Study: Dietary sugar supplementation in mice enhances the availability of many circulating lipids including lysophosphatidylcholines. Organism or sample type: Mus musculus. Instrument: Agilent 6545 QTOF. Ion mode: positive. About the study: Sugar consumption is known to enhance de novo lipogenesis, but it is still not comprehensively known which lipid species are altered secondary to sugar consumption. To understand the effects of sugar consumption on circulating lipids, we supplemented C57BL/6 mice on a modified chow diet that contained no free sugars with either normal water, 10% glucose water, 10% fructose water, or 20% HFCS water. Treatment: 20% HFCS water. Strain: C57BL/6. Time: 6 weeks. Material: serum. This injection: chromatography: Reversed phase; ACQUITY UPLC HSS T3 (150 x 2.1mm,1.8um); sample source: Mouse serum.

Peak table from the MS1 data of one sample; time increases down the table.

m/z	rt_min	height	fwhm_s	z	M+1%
340.2	1.40	6.4e2	5	-	-
183.2	1.40	5.9e2	6	-	-
181.1	1.40	5.6e2	11	-	-
406.2	1.40	4.9e2	5	-	-
429.2	1.40	4.6e2	4	-	-
237.2	1.40	4.1e2	4	-	-
760.5	1.40	3.7e2	11	-	-
384.2	1.40	3.7e2	7	-	-
184.1	1.40	3.5e2	5	-	-
392.8	1.40	3.4e2	5	-	-
224.2	1.40	3.3e2	3	-	-
231.1	1.41	2.2e3	6	-	-
459.3	1.41	1.6e3	7	1	37
462.3	1.41	1.4e3	7	-	-
550.3	1.41	9.7e2	7	1	43
246.2	1.41	7.7e2	7	-	-
235.2	1.42	2.6e3	3	-	-
423.2	1.42	1.2e3	5	1	26
242.1	1.42	9.3e2	5	-	-
594.4	1.42	8.6e2	6	-	-
362.2	1.42	7.0e2	5	-	-
197.1	1.42	5.4e2	9	-	-
614.3	1.42	5.0e2	4	-	-
221.1	1.42	4.5e2	9	-	-
425.2	1.42	3.9e2	5	-	-
274.1	1.42	2.4e3	5	-	-
227.0	1.42	1.8e3	5	-	-
467.2	1.42	1.1e3	5	-	-
430.9	1.42	6.4e2	4	-	-
498.9	1.42	5.6e2	3	-	-
165.1	1.42	4.6e2	5	-	-
566.9	1.42	4.5e2	3	-	-
634.9	1.42	4.0e2	2	-	-
296.2	1.42	3.7e2	7	-	-
770.9	1.42	3.4e2	2	-	-
415.3	1.43	2.6e3	7	1	29
384.8	1.43	2.3e3	3	-	-
335.2	1.43	1.9e3	5	-	-
379.2	1.43	1.7e3	6	-	-
230.1	1.43	1.6e3	5	-	-
385.3	1.43	1.6e3	2	-	-
193.2	1.43	1.1e3	2	-	-
188.1	1.43	8.6e2	9	-	-
499.4	1.43	7.1e2	2	-	-
200.1	1.43	5.1e2	10	-	-
216.1	1.44	2.1e3	3	-	-
167.1	1.44	1.5e3	3	-	-
418.3	1.44	1.2e3	7	-	-
374.2	1.44	9.7e2	6	-	-
541.3	1.44	8.0e2	3	-	-
768.5	1.44	7.6e2	3	-	-
170.1	1.44	7.4e2	4	-	-
478.3	1.44	6.7e2	6	-	-
211.1	1.44	6.1e2	3	-	-
271.0	1.44	5.2e2	3	-	-
175.1	1.44	5.1e2	18	-	-
155.1	1.44	5.0e2	9	-	-
702.9	1.44	4.8e2	3	-	-
578.4	1.44	4.2e2	2	-	-
244.2	1.44	3.8e2	8	-	-
252.1	1.44	3.7e2	7	-	-
291.1	1.45	1.8e3	5	-	-
453.2	1.45	1.7e3	4	1	27
497.2	1.45	1.3e3	4	-	-
156.1	1.45	1.1e3	3	-	-
181.0	1.45	7.9e2	4	-	-
236.2	1.45	5.8e2	10	-	-
585.3	1.45	5.2e2	4	-	-
240.1	1.45	4.8e2	10	-	-
347.2	1.45	4.7e2	6	-	-
260.2	1.45	3.5e2	2	-	-
186.1	1.45	3.2e2	9	-	-
155.1	1.46	2.4e3	3	-	-
245.1	1.46	2.2e3	4	-	-
190.1	1.46	1.6e3	3	-	-
172.1	1.46	9.5e2	3	-	-
333.1	1.46	7.9e2	2	-	-
221.1	1.46	6.9e2	8	-	-
319.2	1.46	6.7e2	2	-	-
490.3	1.46	6.1e2	5	-	-
386.2	1.46	6.0e2	7	-	-
534.3	1.46	5.7e2	6	-	-
474.3	1.46	4.6e2	11	-	-
377.2	1.46	4.6e2	5	-	-
159.1	1.46	3.9e2	2	-	-
189.1	1.46	3.8e2	16	-	-
518.3	1.46	3.6e2	7	-	-
289.1	1.47	1.2e3	2	-	-
169.1	1.47	9.2e2	3	-	-
287.1	1.47	6.8e2	2	-	-
347.2	1.47	4.8e2	7	-	-
220.1	1.47	4.3e2	12	-	-
363.2	1.47	3.8e2	4	-	-
311.2	1.47	3.7e2	2	-	-
402.3	1.47	1.2e3	4	-	-
358.2	1.47	1.1e3	6	-	-
233.2	1.47	1.0e3	4	-	-
297.2	1.47	9.7e2	5	-	-
446.3	1.47	8.1e2	6	-	-
233.1	1.47	7.8e2	4	-	-
